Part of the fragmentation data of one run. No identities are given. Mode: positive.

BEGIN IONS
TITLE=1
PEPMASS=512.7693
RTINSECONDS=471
116.0698 14
217.1333 26
245.1144 100
246.1261 13
283.1236 32
295.1646 34
358.2141 17
392.2175 23
455.2652 23
472.2820 15
END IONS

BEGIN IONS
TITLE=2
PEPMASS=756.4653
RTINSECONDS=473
147.0760 10
169.1346 11
176.1420 23
183.1470 9
229.1527 9
244.1283 100
245.1326 12
317.2206 19
414.2734 9
440.2499 8
END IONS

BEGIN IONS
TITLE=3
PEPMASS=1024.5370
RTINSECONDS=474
245.1116 56
295.1630 75
314.1884 23
373.1711 32
392.2173 68
511.2930 38
539.2864 100
583.3240 48
652.3703 63
653.3735 26
END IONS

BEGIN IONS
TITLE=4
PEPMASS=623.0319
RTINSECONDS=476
331.9533 13
393.9702 24
415.9706 17
455.9866 26
475.9933 23
477.9874 38
540.0057 99
541.0070 16
558.0138 33
623.0311 100
END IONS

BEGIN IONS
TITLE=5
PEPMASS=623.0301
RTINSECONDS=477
351.9591 12
393.9673 22
413.9748 18
415.9759 14
455.9868 22
475.9917 19
477.9885 35
540.0048 100
558.0150 30
623.0307 84
END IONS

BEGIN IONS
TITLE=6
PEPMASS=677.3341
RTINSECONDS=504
211.1440 8
215.1374 9
226.1056 8
239.1735 15
244.1283 14
259.1138 8
337.2233 11
515.2812 100
516.2834 24
677.3386 55
END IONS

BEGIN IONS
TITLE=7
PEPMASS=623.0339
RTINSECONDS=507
331.9558 10
393.9673 19
413.9780 14
455.9877 17
475.9915 25
477.9876 37
540.0042 100
541.0063 10
558.0170 33
623.0341 91
END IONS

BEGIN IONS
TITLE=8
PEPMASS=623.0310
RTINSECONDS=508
331.9519 14
393.9695 28
413.9774 23
415.9720 13
455.9900 23
475.9952 28
477.9897 39
540.0071 96
558.0161 29
623.0330 100
END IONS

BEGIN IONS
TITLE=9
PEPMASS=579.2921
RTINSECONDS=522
181.0994 8
187.1044 10
188.0762 7
211.1106 8
211.1454 8
223.1552 11
229.1516 10
232.0641 7
301.1396 100
302.1481 19
END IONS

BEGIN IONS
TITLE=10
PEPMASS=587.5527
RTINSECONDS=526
126.0946 6
130.0581 7
170.0589 6
187.1020 7
242.1053 6
285.1841 6
301.1414 11
335.2214 6
477.1927 7
587.5461 100
END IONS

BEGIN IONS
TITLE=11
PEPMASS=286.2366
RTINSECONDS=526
95.0859 12
110.0697 14
121.0159 8
137.0112 7
155.0204 16
171.0114 100
172.0123 13
173.0130 12
178.1313 11
223.1562 10
END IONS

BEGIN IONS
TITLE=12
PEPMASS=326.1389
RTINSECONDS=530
123.0896 8
167.0561 11
169.0961 7
171.0126 17
185.0694 100
197.0958 9
213.0670 40
214.0714 14
227.1046 10
280.1442 54
END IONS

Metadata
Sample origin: Cutibacterium acnes
Mass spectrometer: maXis
Preparation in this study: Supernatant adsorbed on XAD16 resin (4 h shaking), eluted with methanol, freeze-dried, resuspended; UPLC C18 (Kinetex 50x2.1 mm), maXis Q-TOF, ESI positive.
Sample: method: C18 reversed phase, ESI positive, maXis Q-TOF; setting: anaerobic culture; treatment: monoculture; medium: BHI liquid medium; material: culture supernatant XAD16 extract; strain: KPA171202
Data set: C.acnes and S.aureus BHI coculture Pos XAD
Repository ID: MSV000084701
